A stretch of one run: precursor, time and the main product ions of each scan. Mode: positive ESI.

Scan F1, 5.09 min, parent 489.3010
489.2983 (999), 470.2887 (459), 303.0823 (244), 154.9469 (215), 413.2675 (215), 472.2879 (197), 452.2741 (181), 415.2763 (163), 241.1187 (155), 241.1434 (152), 251.1162 (144), 291.2031 (144), 240.0981 (142), 330.1089 (139), 414.2738 (136), 291.0064 (134), 227.0602 (131), 284.1266 (131), 390.2734 (131), 228.1728 (129), 316.9130 (129), 316.9413 (129), 282.0696 (126), 319.2442 (126), 175.1481 (121), 295.1888 (121), 326.2019 (121), 341.2309 (118), 395.2577 (118), 178.9649 (115), 246.1295 (115), 267.1164 (115), 365.9873 (115), 397.0143 (113), 399.0567 (113), 431.2662 (113)

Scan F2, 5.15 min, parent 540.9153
381.0317 (999), 352.9482 (811), 379.0332 (615), 354.9458 (455), 444.9131 (325), 540.9158 (304), 353.9430 (254), 210.0656 (205), 264.2715 (196), 378.0253 (186), 355.9478 (181), 210.9798 (151), 459.9500 (151), 243.1539 (148), 207.1199 (144), 117.0641 (141), 154.0006 (139), 237.1135 (134), 103.0367 (132), 274.0279 (132), 212.9622 (130), 538.6229 (130), 379.9021 (127), 445.0464 (127), 209.0554 (125), 414.0660 (125), 380.0312 (122), 538.9214 (120), 371.1466 (118), 266.1328 (115), 119.0512 (113), 300.1340 (113), 442.9263 (113), 211.0692 (111), 385.0726 (111), 171.0213 (108)

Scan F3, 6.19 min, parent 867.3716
453.1681 (999), 454.1720 (255), 455.1676 (106), 437.1950 (68), 438.1964 (41)

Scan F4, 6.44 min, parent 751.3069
437.1937 (999), 337.1020 (954), 438.1989 (747), 338.1116 (350), 439.2010 (198), 339.1132 (165), 184.0740 (164), 361.2752 (157), 335.2314 (130), 417.3040 (129), 267.1259 (127), 150.0618 (124), 375.1051 (122), 321.2053 (117), 415.1951 (115), 606.5326 (113), 391.2758 (111), 437.2814 (110), 604.9006 (110), 435.2253 (108), 120.0901 (106), 177.0974 (106), 373.1888 (106), 561.5121 (106), 119.0793 (104), 509.1431 (104), 312.1358 (103), 214.1851 (101), 338.1676 (101), 592.1643 (99), 281.2520 (97), 341.2011 (96), 151.1425 (94), 301.1713 (94), 529.1611 (94), 237.0858 (92)

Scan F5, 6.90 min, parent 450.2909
450.2907 (999), 406.2261 (115), 302.1766 (97), 384.2194 (83), 407.2299 (72), 329.1600 (66), 131.0405 (64), 135.0784 (61), 273.0064 (61), 184.0695 (60), 282.0966 (60), 301.1738 (60), 219.1303 (59), 387.1629 (58), 392.2564 (58), 162.1325 (57), 147.0795 (56), 362.1494 (56), 343.9465 (55), 149.0217 (54), 327.1292 (54), 413.2743 (54), 323.2185 (53), 352.1905 (53), 369.1394 (51), 254.0862 (50), 210.1119 (48), 214.1681 (48), 261.1466 (48), 224.0422 (47), 214.0576 (46), 223.1416 (45), 345.1715 (45), 205.1196 (44), 297.0500 (44), 389.9017 (44)

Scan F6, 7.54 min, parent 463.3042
463.3041 (999), 377.1959 (141), 337.1584 (93), 418.0961 (81), 127.0359 (72), 129.1379 (72), 121.0965 (71), 184.1042 (65), 326.1728 (65), 111.0459 (63), 169.0822 (63), 344.8532 (62), 380.1731 (61), 107.0542 (58), 331.1892 (58), 320.1552 (57), 156.0751 (56), 248.8906 (56), 332.1776 (55), 384.2848 (54), 416.1961 (54), 323.1820 (52), 432.2859 (52), 253.0126 (50), 288.1983 (50), 335.1586 (50), 180.0993 (49), 237.1347 (49), 199.0916 (48), 433.0136 (46), 210.9248 (45), 119.0815 (44), 164.9258 (44), 244.0939 (44), 247.0594 (44), 327.1859 (44)

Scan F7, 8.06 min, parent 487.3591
487.3588 (999), 205.1077 (131), 189.0538 (126), 180.0752 (114), 245.2317 (114), 370.2850 (107), 429.2121 (107), 172.9894 (105), 190.1103 (105), 359.1698 (102), 332.8842 (98), 245.1850 (96), 335.1293 (96), 137.1350 (95), 148.0788 (95), 279.9033 (95), 163.1411 (93), 448.2849 (93), 164.0054 (91), 164.9257 (91), 169.0201 (88), 296.2240 (88), 311.2863 (88), 371.2151 (88), 201.1781 (86), 378.3612 (86), 259.2765 (84), 440.2823 (84), 358.8233 (83), 98.9811 (81), 206.0939 (79), 118.0813 (77), 435.2914 (77), 128.0783 (76), 188.0903 (76), 120.0792 (74)

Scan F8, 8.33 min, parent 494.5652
494.5656 (999), 179.1030 (105), 270.3127 (90), 491.2995 (88), 212.1188 (87), 219.1769 (87), 390.3013 (82), 413.3228 (80), 456.3683 (79), 165.1148 (78), 140.0627 (76), 143.0783 (76), 201.0372 (76), 266.1683 (76), 352.1599 (76), 479.2609 (76), 277.2492 (75), 330.3324 (75), 167.0746 (73), 209.1444 (73), 113.0533 (72), 129.0679 (72), 364.2245 (72), 379.3131 (72), 107.0418 (71), 181.1358 (71), 219.0975 (71), 281.0653 (71), 375.2706 (71), 184.0718 (69), 242.2804 (69), 104.0743 (68), 401.7889 (68), 254.1046 (67), 383.1633 (67), 385.8099 (67)

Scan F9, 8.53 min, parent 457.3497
457.3480 (999), 325.3117 (139), 81.0663 (131), 352.3725 (124), 199.2290 (121), 147.0815 (119), 455.5026 (119), 135.1127 (118), 86.0944 (113), 361.3016 (111), 98.0972 (109), 123.1217 (108), 405.2548 (108), 146.0611 (106), 258.0054 (106), 156.1351 (100), 263.2801 (98), 184.0703 (95), 225.0872 (95), 226.2548 (88), 277.2095 (88), 183.1398 (87), 428.4055 (87), 165.1046 (85), 188.0678 (85), 342.2115 (83), 295.2089 (82), 375.3322 (82), 197.0448 (80), 384.3510 (80), 405.3268 (80), 419.3611 (78), 219.1739 (77), 438.3215 (77), 454.5144 (77), 400.3636 (75)

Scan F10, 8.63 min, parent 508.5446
508.5471 (999), 256.2621 (207), 451.3367 (177), 254.2920 (160), 184.0693 (142), 493.3543 (134), 258.2896 (129), 130.0916 (122), 284.2908 (122), 285.1461 (117), 241.0447 (115), 196.1298 (114), 445.3780 (114), 301.1682 (112), 337.2402 (109), 463.3271 (109), 123.1131 (102), 468.2978 (100), 117.1007 (97), 149.0191 (97), 355.3008 (97), 256.2954 (95), 102.0865 (94), 412.3934 (94), 282.3145 (92), 285.2960 (90), 452.3352 (90), 476.4458 (90), 86.0945 (89), 140.0958 (89), 304.1734 (89), 365.2424 (89), 191.0684 (87), 231.1008 (87), 453.3377 (87), 122.0369 (85)

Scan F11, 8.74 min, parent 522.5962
522.5955 (999), 321.2484 (118), 520.5864 (106), 326.2808 (96), 155.0063 (94), 270.2831 (94), 124.1187 (87), 244.2587 (87), 187.1539 (85), 251.0405 (85), 106.0918 (83), 266.1037 (82), 285.1494 (79), 265.2816 (78), 477.4006 (78), 242.2931 (76), 253.0856 (76), 520.4367 (76), 383.3484 (73), 376.1957 (72), 98.9773 (71), 220.2113 (69), 355.2744 (69), 294.1855 (68), 482.5438 (67), 284.9749 (66), 325.2762 (65), 384.3514 (65), 385.2170 (63), 436.6659 (62), 109.0957 (61), 282.2799 (61), 383.3756 (61), 184.0720 (60), 329.2823 (60), 152.0800 (57)

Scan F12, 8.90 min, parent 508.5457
508.5490 (999), 256.2653 (155), 492.5547 (110), 493.5459 (110), 286.3067 (102), 282.3222 (95), 269.0239 (93), 96.0487 (91), 411.3933 (91), 207.1431 (88), 300.2447 (77), 323.1935 (74), 269.3011 (71), 271.0983 (71), 181.1630 (70), 254.2850 (70), 303.1553 (70), 270.3201 (69), 279.1829 (69), 194.8099 (68), 438.4711 (67), 175.1430 (63), 185.1742 (63), 296.3310 (63), 133.0758 (62), 338.3768 (62), 501.4410 (62), 257.2710 (61), 347.1428 (60), 271.1964 (59), 284.3062 (59), 296.1941 (59), 321.2452 (59), 435.4254 (59), 95.0790 (58), 170.9384 (58)

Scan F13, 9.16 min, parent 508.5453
508.5462 (999), 492.5473 (79), 256.2639 (72), 286.3117 (55), 254.2792 (53), 284.2952 (49), 284.3344 (42), 282.3162 (36), 280.9890 (34), 418.4056 (34), 184.0718 (34), 318.2166 (34), 283.3127 (33), 493.5629 (31), 131.0335 (31), 144.0789 (31), 157.0698 (30), 177.1188 (30), 111.1131 (30), 228.2239 (29), 301.1371 (29), 240.2746 (29), 256.3092 (29), 257.8641 (29), 325.2601 (29), 175.1534 (28), 231.1038 (28), 133.0895 (28), 172.1854 (28), 140.0629 (27), 154.1339 (27), 251.1193 (27), 109.1002 (27), 283.2628 (27), 255.2914 (26), 264.2942 (26)

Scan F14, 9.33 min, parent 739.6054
381.2963 (999), 184.0732 (743), 382.2997 (345), 599.5073 (176), 186.0794 (173), 600.5022 (161), 601.5094 (136), 379.2721 (121), 313.2756 (108), 203.1794 (106), 382.2340 (105), 117.0662 (101), 239.2408 (101), 323.3286 (100), 381.3541 (97), 346.1317 (95), 113.1295 (93), 83.0453 (90), 282.2726 (89), 137.1049 (87), 159.0765 (87), 501.3331 (87), 201.1613 (86), 343.2826 (86), 118.0879 (85), 234.1596 (82), 403.3764 (82), 221.2271 (79), 735.5751 (79), 264.2698 (78), 359.3246 (78), 371.2980 (78), 429.3401 (78), 172.1174 (76), 185.0734 (76), 308.3022 (76)

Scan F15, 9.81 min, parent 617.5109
617.5071 (999), 262.2544 (318), 264.2682 (242), 335.2558 (180), 557.4803 (168), 488.2324 (152), 601.4494 (148), 184.0746 (144), 290.1997 (144), 361.3170 (144), 474.4430 (144), 614.4822 (144), 252.2648 (138), 267.0805 (136), 124.0810 (132), 349.2416 (132), 250.2662 (130), 573.2880 (130), 267.2657 (128), 273.2458 (128), 322.2466 (128), 174.0658 (126), 293.1839 (124), 315.2765 (124), 571.4809 (122), 104.1048 (120), 146.9793 (120), 163.0981 (120), 254.2410 (116), 254.2822 (116), 286.3522 (116), 450.2741 (116), 615.4815 (116), 97.0642 (114), 132.0982 (114), 165.0922 (114)

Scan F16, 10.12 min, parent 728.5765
339.2899 (999), 184.0718 (531), 589.4838 (285), 337.2748 (220), 340.2939 (171), 362.2838 (165), 589.5498 (155), 109.0988 (154), 728.5799 (147), 135.1158 (134), 711.5598 (120), 132.1005 (119), 590.4885 (116), 668.5026 (116), 177.1672 (113), 307.2912 (109), 392.2961 (108), 183.8104 (99), 81.0717 (95), 591.5645 (95), 666.4783 (95), 344.2594 (94), 669.4936 (94), 361.2767 (93), 205.1108 (92), 633.5840 (92), 179.1430 (90), 263.2352 (90), 277.2210 (85), 214.1154 (84), 327.2365 (84), 365.2762 (84), 308.2899 (83), 589.7534 (83), 287.3117 (82), 544.5023 (82)

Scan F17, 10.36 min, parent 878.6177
536.5067 (999), 518.4919 (815), 698.5615 (438), 506.4892 (433), 537.5045 (368), 860.6138 (293), 264.2695 (284), 282.2763 (263), 448.2346 (251), 252.2698 (235), 519.4986 (233), 184.0740 (210), 699.5532 (193), 137.1258 (182), 554.5156 (179), 861.5958 (177), 520.5268 (175), 274.2750 (172), 183.1237 (170), 324.2227 (170), 861.6379 (165), 518.5455 (158), 97.0994 (151), 255.2085 (149), 211.2048 (147), 494.5596 (147), 385.1581 (144), 536.5699 (140), 127.1465 (137), 207.9932 (135), 235.1674 (135), 328.1430 (135), 507.5036 (135), 265.2545 (133), 266.2720 (133), 157.1219 (130)

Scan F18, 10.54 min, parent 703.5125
184.0727 (999), 703.5120 (678), 591.3874 (116), 563.5393 (71), 339.2902 (69), 605.5529 (65), 325.2787 (62), 565.5535 (59), 124.9971 (53), 86.0907 (45), 265.2492 (44), 254.0755 (42)

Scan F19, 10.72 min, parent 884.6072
884.6094 (999), 184.0712 (267), 87.0415 (107), 147.1082 (98), 541.0200 (98), 868.7382 (95), 881.4591 (95), 880.4964 (93), 241.1835 (85), 192.0175 (79), 240.1104 (77), 283.0219 (77), 497.2427 (72), 699.5311 (72), 392.2952 (69), 520.3233 (69), 621.6030 (67), 358.1539 (66), 306.9810 (65), 206.7796 (62), 228.2388 (61), 554.2307 (61), 227.1650 (58), 405.3073 (58), 719.4974 (57), 869.7169 (57), 227.2010 (56), 305.9749 (56), 720.4575 (55), 882.4739 (55), 605.5467 (53), 392.1653 (51), 483.5267 (51), 586.5767 (51), 632.4839 (51), 305.9869 (50)

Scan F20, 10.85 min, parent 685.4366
685.4345 (999), 253.0673 (244), 254.0691 (202), 97.1014 (142), 208.0678 (142), 307.2630 (142), 683.7098 (140), 682.7150 (133), 413.1563 (117), 161.0583 (110), 264.2778 (109), 320.2336 (109), 629.4876 (107), 86.0963 (105), 277.2162 (104), 286.3051 (104), 332.2900 (102), 179.0897 (100), 375.3246 (97), 176.0831 (95), 115.0724 (94), 309.1894 (94), 389.3163 (94), 667.6482 (92), 552.2573 (91), 137.1305 (89), 270.2834 (89), 440.2035 (89), 210.0798 (87), 511.5727 (87), 339.2909 (86), 406.3121 (84), 673.5679 (84), 191.1315 (82), 235.0609 (82), 479.3960 (82)

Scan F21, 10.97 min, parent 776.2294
184.0716 (999), 355.0695 (839), 663.4526 (380), 299.0623 (373), 371.0990 (367), 429.0901 (314), 356.0694 (290), 223.0610 (265), 372.0988 (235), 297.0843 (225), 445.1212 (222), 551.3367 (215), 281.0470 (200), 185.0757 (192), 359.0279 (176), 285.0094 (168), 607.3893 (158), 597.4910 (155), 357.0705 (150), 575.5219 (142), 111.0872 (136), 225.0441 (132), 110.0711 (130), 146.9803 (119), 115.0863 (118), 282.0522 (108), 608.4050 (105), 341.0116 (100), 313.2764 (97), 504.1269 (91), 110.1489 (86), 149.0430 (85), 552.3326 (85), 721.4777 (85), 112.0935 (84), 577.5419 (81)

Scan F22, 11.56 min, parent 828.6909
184.0710 (999), 264.2676 (756), 810.6723 (376), 630.6237 (367), 631.6276 (268), 282.2847 (266), 649.6315 (262), 253.2737 (254), 252.2677 (237), 648.6320 (208), 265.2722 (206), 688.6248 (206), 185.0683 (169), 632.6404 (165), 189.7708 (140), 683.6185 (138), 690.6842 (138), 235.2438 (134), 362.2469 (134), 210.8295 (132), 311.2936 (132), 366.3673 (126), 124.9971 (122), 146.9779 (120), 265.2957 (120), 98.9831 (118), 121.0986 (116), 292.3063 (116), 619.6317 (116), 633.6387 (114), 826.7456 (114), 117.1458 (111), 247.2407 (109), 165.1130 (107), 124.0831 (105), 649.5136 (105)

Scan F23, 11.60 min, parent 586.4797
586.4802 (999), 308.2955 (343), 334.1967 (57), 584.5997 (56), 325.3222 (53), 207.1399 (49), 307.3105 (45), 99.0781 (35), 99.0603 (31), 583.4129 (30), 445.3483 (29), 124.0810 (28), 226.2550 (28), 375.2631 (27), 135.1197 (26), 337.1815 (26), 178.1599 (26), 321.2482 (26), 321.3159 (26), 444.3415 (26), 507.4314 (26), 207.0912 (25), 305.1725 (25), 523.5838 (25), 583.8066 (25), 116.1089 (24), 227.2008 (24), 193.1156 (24), 319.3059 (23), 324.3267 (23), 516.7924 (23), 544.5116 (23), 299.2461 (23), 362.3114 (23), 372.2157 (23), 282.2812 (23)

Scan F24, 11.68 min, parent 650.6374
264.2685 (999), 282.2778 (470), 252.2653 (259), 648.7449 (238), 262.2532 (198), 648.4617 (190), 253.2702 (175), 647.4490 (156), 310.3056 (146), 100.0937 (145), 250.2565 (135), 647.6279 (133), 107.0829 (127), 133.0938 (126), 587.4619 (122), 409.2138 (120), 648.6188 (120), 211.2048 (114), 633.6383 (114), 151.1521 (112), 415.3204 (112), 629.5868 (112), 347.1677 (110), 213.1128 (108), 496.3647 (108), 280.2692 (107), 465.5308 (107), 134.1002 (105), 265.2759 (105), 311.1706 (105), 648.9216 (105), 212.2489 (103), 258.2724 (103), 313.2816 (103), 262.0783 (101), 265.3203 (101)

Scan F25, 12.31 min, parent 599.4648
599.4626 (999), 540.5713 (156), 596.5599 (144), 579.5900 (136), 124.0809 (129), 173.1203 (129), 209.1588 (125), 542.7920 (125), 89.0616 (122), 209.2250 (120), 254.2909 (118), 492.5494 (116), 118.0836 (111), 101.0527 (109), 407.4147 (109), 596.8173 (109), 298.3149 (107), 247.1657 (100), 333.3126 (100), 439.3655 (100), 518.5878 (100), 255.2816 (98), 387.3382 (98), 526.4714 (98), 596.3220 (98), 597.6479 (98), 347.2061 (94), 580.3583 (94), 596.6368 (94), 257.1143 (93), 290.1895 (93), 503.4406 (93), 578.5920 (93), 597.6100 (93), 233.1418 (91), 412.1064 (91)

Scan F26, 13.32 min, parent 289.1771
124.0849 (999), 148.0854 (734), 165.1133 (567), 125.0738 (448), 125.0846 (434), 107.0582 (408), 166.0956 (373), 83.0579 (370), 231.1241 (349), 172.0897 (291), 189.1082 (194), 242.2512 (181), 271.1726 (150), 117.9582 (146), 131.0545 (141), 135.0895 (141), 108.0602 (135), 232.9776 (135), 287.2438 (135), 143.0853 (132), 133.0479 (130), 190.0944 (130), 149.0867 (128), 109.0315 (126), 181.0982 (121), 206.1338 (119), 232.1071 (119), 119.0445 (117), 213.1127 (117), 271.2840 (115), 150.0649 (112), 180.0911 (112), 230.1356 (110), 270.2714 (108), 164.1149 (106), 216.8785 (106)

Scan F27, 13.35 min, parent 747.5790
184.0716 (999), 605.5488 (417), 606.5532 (398), 185.0749 (168), 204.0786 (127), 148.0306 (104), 213.2321 (97), 308.2902 (97), 603.5348 (94), 99.1137 (93), 97.0975 (87), 125.1283 (87), 386.2866 (87), 617.5999 (87), 248.2545 (86), 339.2924 (85), 250.2631 (83), 577.5318 (83), 208.1023 (82), 169.1340 (80), 95.0846 (79), 189.1197 (79), 659.4097 (79), 183.9182 (78), 186.0730 (78), 360.8448 (78), 138.0562 (76), 189.9927 (75), 606.4468 (75), 266.1620 (74), 123.0402 (72), 569.7952 (72), 166.0511 (71), 590.8835 (70), 455.7445 (68), 539.1120 (68)

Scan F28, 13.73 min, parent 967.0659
922.0142 (999), 923.0119 (191), 770.2366 (143), 902.8010 (115), 762.4831 (101), 147.1154 (97), 450.8945 (97), 624.8284 (95), 313.9649 (91), 377.0096 (85), 572.2654 (79), 135.0527 (78), 844.9232 (78), 467.1669 (75), 260.8797 (74), 511.1414 (74), 855.6986 (74), 301.1266 (72), 237.9928 (71), 246.9003 (71), 278.1372 (71), 710.7159 (71), 157.1220 (69), 215.1376 (68), 882.7736 (68), 443.2576 (66), 239.8548 (64), 774.7061 (64), 832.8444 (64), 264.8664 (62), 424.2482 (62), 763.4110 (62), 826.8490 (62), 776.5385 (61), 848.5325 (59), 277.9019 (58)

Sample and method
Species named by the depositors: Pseudomonas aeruginosa group
Acquired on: maXis
Setting: pH 5.5
Material: sputum culture in artificial CF medium
Health: cystic fibrosis
Study: WinCF pH Experiments
Accession: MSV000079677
